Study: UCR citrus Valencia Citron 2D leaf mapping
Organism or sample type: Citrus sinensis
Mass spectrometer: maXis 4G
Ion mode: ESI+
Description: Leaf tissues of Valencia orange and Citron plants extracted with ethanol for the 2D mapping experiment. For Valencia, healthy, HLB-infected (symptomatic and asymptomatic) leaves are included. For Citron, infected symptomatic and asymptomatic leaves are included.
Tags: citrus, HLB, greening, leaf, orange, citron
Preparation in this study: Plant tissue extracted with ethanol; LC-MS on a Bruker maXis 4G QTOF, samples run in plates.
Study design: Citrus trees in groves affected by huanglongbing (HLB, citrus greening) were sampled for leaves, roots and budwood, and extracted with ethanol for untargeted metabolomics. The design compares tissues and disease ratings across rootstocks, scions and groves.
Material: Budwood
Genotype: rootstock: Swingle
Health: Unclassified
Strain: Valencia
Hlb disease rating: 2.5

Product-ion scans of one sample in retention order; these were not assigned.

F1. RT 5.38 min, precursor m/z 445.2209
126.1045 | 15
161.0619 | 19
178.1285 | 18
183.0766 | 20
187.0778 | 14
197.0934 | 16
223.0976 | 13
243.1025 | 22
277.1055 | 14
295.1307 | 20
305.1667 | 13
308.8931 | 14
342.8653 | 17
389.1171 | 14
399.2237 | 21
400.2263 | 18
409.2001 | 24
445.2257 | 100

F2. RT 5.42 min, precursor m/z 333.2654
115.0370 | 5
123.1197 | 11
135.0021 | 6
135.1152 | 4
149.0589 | 100
150.0664 | 7
187.0742 | 5
228.9448 | 5
250.9098 | 5
251.0731 | 4
261.0998 | 5
262.2227 | 4
271.0840 | 4
276.9364 | 5
279.2305 | 10
315.1176 | 4
317.0942 | 4
324.9160 | 5

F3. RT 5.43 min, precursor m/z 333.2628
109.1003 | 6
121.1068 | 8
135.1233 | 7
148.0744 | 7
149.0252 | 11
149.0592 | 100
150.0617 | 11
201.1452 | 8
203.1830 | 8
250.9413 | 7
259.0543 | 7
261.2218 | 9
279.2330 | 9
280.2393 | 6
284.0558 | 11
287.0850 | 7
291.0792 | 7
331.1055 | 8

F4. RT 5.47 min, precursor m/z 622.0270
121.0107 | 8
124.0135 | 8
139.0396 | 10
245.9389 | 9
247.9376 | 12
252.9358 | 11
260.9380 | 9
316.8790 | 10
337.1035 | 9
365.1414 | 10
393.9741 | 12
474.8808 | 9
477.9905 | 18
490.1801 | 8
503.1724 | 8
506.8512 | 8
558.0295 | 14
622.0280 | 100

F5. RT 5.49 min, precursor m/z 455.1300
184.8346 | 8
211.1517 | 7
228.1389 | 8
229.0839 | 27
287.1601 | 7
333.8369 | 7
352.9628 | 12
358.8586 | 7
376.1398 | 7
410.0144 | 6
413.9100 | 7
425.0882 | 42
426.0740 | 17
432.1245 | 9
438.1092 | 11
440.1037 | 8
441.1105 | 11
455.1264 | 100

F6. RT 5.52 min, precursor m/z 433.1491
139.0033 | 12
183.0428 | 10
234.9839 | 10
285.8378 | 9
289.0734 | 10
299.0522 | 13
313.0287 | 9
317.0630 | 9
330.0615 | 14
344.0497 | 13
360.0611 | 18
385.0977 | 10
403.1025 | 100
404.1059 | 16
406.2624 | 10
414.6621 | 21
418.1275 | 14
420.1530 | 9

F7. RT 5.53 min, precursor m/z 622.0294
95.0859 | 6
203.9588 | 7
238.8223 | 7
274.9377 | 7
305.9603 | 7
391.9370 | 6
394.9382 | 6
413.9859 | 7
420.8351 | 7
431.7133 | 7
447.8322 | 8
449.1718 | 7
476.0087 | 7
477.9945 | 6
535.1111 | 5
539.7186 | 5
540.0191 | 22
622.0305 | 100

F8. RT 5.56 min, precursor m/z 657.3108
82.9481 | 3
187.0971 | 6
227.0887 | 9
227.1281 | 4
245.1391 | 7
246.1419 | 5
267.1140 | 4
335.2946 | 3
337.1122 | 3
351.3010 | 4
375.1824 | 3
413.1781 | 28
433.8080 | 4
453.2109 | 13
468.9098 | 3
576.1355 | 4
614.9283 | 4
657.3099 | 100

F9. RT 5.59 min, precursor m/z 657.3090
187.0988 | 2
227.0910 | 7
228.0939 | 2
245.1400 | 3
247.1414 | 2
267.1215 | 4
310.9903 | 2
331.2168 | 1
337.1083 | 3
338.1061 | 3
339.9927 | 1
355.1342 | 1
413.1794 | 19
414.1809 | 6
415.1821 | 2
453.2070 | 7
654.7708 | 2
657.3080 | 100

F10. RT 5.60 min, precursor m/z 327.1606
168.9407 | 24
186.0980 | 22
194.9441 | 23
213.0638 | 24
217.0520 | 49
229.0058 | 32
239.0687 | 98
240.0738 | 23
241.0930 | 34
242.0383 | 22
255.0626 | 26
269.7824 | 21
270.0891 | 22
271.0704 | 24
271.0959 | 100
272.1001 | 34
297.1138 | 37
314.0555 | 22

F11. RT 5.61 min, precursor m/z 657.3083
123.0824 | 3
160.0424 | 3
209.0791 | 3
227.0871 | 4
243.1707 | 3
245.1371 | 9
316.2671 | 3
337.1043 | 8
339.9850 | 11
355.1262 | 3
413.1785 | 20
414.1773 | 6
453.2079 | 5
493.0146 | 3
546.0313 | 3
600.2847 | 3
633.2361 | 3
657.3088 | 100

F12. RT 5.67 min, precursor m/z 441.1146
187.0425 | 7
213.0200 | 10
236.9595 | 8
272.9364 | 7
281.1083 | 6
300.0346 | 11
326.8821 | 6
334.0719 | 12
339.9806 | 9
342.9057 | 6
347.2157 | 10
368.0367 | 10
399.0716 | 11
411.0801 | 21
413.0710 | 8
426.1082 | 11
428.8414 | 7
441.1100 | 100

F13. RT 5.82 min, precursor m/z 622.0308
204.9812 | 14
229.0752 | 9
248.9277 | 8
271.9306 | 6
288.9100 | 10
337.0883 | 8
352.9590 | 9
361.1511 | 7
382.8632 | 11
393.9804 | 7
397.1110 | 9
435.1392 | 6
458.0031 | 7
475.9905 | 7
484.0414 | 6
484.8994 | 10
503.9719 | 8
622.0320 | 100

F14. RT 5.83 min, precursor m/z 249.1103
85.0923 | 6
99.0799 | 9
120.9897 | 6
125.9862 | 9
179.0468 | 8
190.1219 | 6
191.0273 | 8
191.1097 | 5
198.9549 | 5
217.0682 | 8
220.9508 | 6
231.0729 | 7
244.9653 | 4
249.1066 | 100

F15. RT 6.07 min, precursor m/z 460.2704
81.0366 | 7
101.0564 | 5
107.0757 | 4
111.0418 | 9
119.0852 | 100
120.0885 | 10
129.0587 | 5
133.0633 | 8
135.0796 | 30
136.0833 | 7
147.0657 | 7
191.0301 | 4
281.1362 | 24
295.1175 | 6
415.2152 | 82
416.2162 | 19
417.3355 | 5
460.2672 | 63

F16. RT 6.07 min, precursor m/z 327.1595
134.0695 | 8
136.0131 | 8
137.0637 | 8
180.1457 | 10
221.0597 | 9
239.0714 | 37
241.0461 | 21
242.0990 | 9
255.0637 | 24
263.9210 | 9
268.0719 | 14
271.0962 | 39
282.9145 | 9
285.1099 | 31
296.0687 | 12
297.1039 | 12
313.0712 | 11
327.1558 | 100

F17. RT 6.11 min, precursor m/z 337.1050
93.0599 | 5
155.1091 | 6
189.1264 | 8
197.1297 | 5
232.1728 | 5
234.2296 | 7
240.0778 | 5
260.7871 | 8
311.0772 | 5
313.0710 | 6
319.2788 | 6
335.0287 | 9
335.2595 | 15
337.1069 | 100

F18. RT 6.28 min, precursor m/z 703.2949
483.1613 | 8
483.9464 | 6
541.1760 | 6
556.1943 | 25
563.2085 | 7
609.2761 | 7
630.2194 | 9
634.2366 | 6
639.0333 | 9
652.9562 | 6
657.2402 | 12
658.0001 | 6
658.2668 | 20
659.2568 | 7
685.2863 | 7
699.3663 | 9
700.3617 | 12
703.2979 | 100

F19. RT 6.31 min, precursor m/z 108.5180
87.0054 | 12
95.9945 | 6
98.5124 | 100
100.3287 | 5

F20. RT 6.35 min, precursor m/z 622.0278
180.9291 | 7
245.9355 | 8
247.1339 | 7
256.9662 | 7
267.8961 | 7
270.9429 | 8
298.8316 | 6
311.9578 | 8
331.9738 | 7
333.0015 | 7
350.9449 | 7
428.8370 | 7
464.9184 | 6
484.2935 | 6
540.0026 | 12
561.2391 | 9
603.0815 | 8
622.0311 | 100

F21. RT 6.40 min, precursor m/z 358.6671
95.0882 | 12
97.0976 | 16
156.0071 | 11
156.0380 | 41
163.0831 | 19
205.0371 | 11
205.1162 | 18
218.0481 | 13
228.0638 | 15
277.1322 | 13
288.9162 | 27
301.0537 | 16
311.0596 | 36
312.0137 | 11
324.0104 | 14
334.9145 | 18
341.3704 | 16
358.6643 | 100

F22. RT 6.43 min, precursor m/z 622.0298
226.9811 | 9
245.9400 | 6
267.9500 | 8
273.9978 | 6
288.9881 | 6
291.9887 | 6
309.1973 | 6
351.9553 | 6
413.9796 | 16
418.8813 | 6
476.0354 | 7
481.1555 | 7
520.7570 | 6
539.9993 | 11
558.0204 | 8
575.2470 | 8
618.4333 | 6
622.0303 | 100

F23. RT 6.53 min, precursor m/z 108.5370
87.0045 | 100
94.9938 | 53
96.0126 | 86

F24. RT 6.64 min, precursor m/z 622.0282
168.0056 | 6
188.0111 | 6
246.9220 | 5
274.9185 | 5
329.9520 | 6
349.1069 | 6
365.1351 | 8
371.9082 | 7
426.1598 | 6
427.1730 | 5
435.9749 | 7
470.3246 | 5
540.0043 | 12
562.6072 | 6
581.0853 | 6
583.2238 | 6
619.2839 | 10
622.0314 | 100

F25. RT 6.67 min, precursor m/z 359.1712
120.0262 | 4
124.1040 | 4
128.9908 | 4
149.0168 | 4
156.0338 | 12
163.0801 | 6
219.0221 | 6
228.0569 | 6
237.0605 | 11
258.0793 | 4
278.1473 | 6
311.0022 | 6
324.1936 | 5
334.8512 | 4
337.2088 | 5
350.1696 | 4
357.2835 | 5
359.1748 | 100

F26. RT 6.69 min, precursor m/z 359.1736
90.9762 | 11
149.0153 | 13
152.9892 | 7
156.0362 | 23
163.0721 | 23
179.1130 | 7
241.9073 | 6
244.0532 | 11
246.8521 | 7
288.9227 | 10
298.0817 | 8
323.1463 | 7
336.9159 | 6
339.1547 | 12
344.0975 | 7
347.8833 | 8
357.1984 | 11
359.1710 | 100

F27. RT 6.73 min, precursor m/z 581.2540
105.0686 | 8
133.1009 | 10
175.0380 | 11
177.0605 | 11
280.8926 | 9
317.1950 | 8
324.1564 | 8
330.9842 | 11
337.0987 | 31
337.2725 | 7
345.0966 | 7
425.1188 | 8
441.1354 | 7
550.2290 | 7
573.7315 | 7
574.5906 | 9
579.2857 | 9
581.2595 | 100

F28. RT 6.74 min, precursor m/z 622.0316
153.0569 | 5
169.0482 | 6
244.0452 | 6
247.9413 | 5
259.1255 | 5
265.0123 | 8
289.9461 | 9
290.9298 | 5
321.0352 | 6
332.9651 | 6
361.0150 | 5
455.9884 | 8
460.1718 | 6
468.8392 | 8
498.1517 | 5
527.9187 | 6
619.2885 | 21
622.0302 | 100

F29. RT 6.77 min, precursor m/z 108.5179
87.0046 | 100
95.0301 | 53
96.0086 | 95

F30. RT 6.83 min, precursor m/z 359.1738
79.0581 | 7
126.9640 | 8
156.0377 | 7
197.1150 | 9
220.9454 | 12
227.0235 | 7
237.0522 | 7
248.0881 | 8
265.2380 | 7
282.9417 | 8
293.0520 | 9
299.1582 | 9
311.0683 | 11
339.2421 | 10
350.1508 | 7
351.8908 | 8
357.2547 | 9
359.1740 | 100
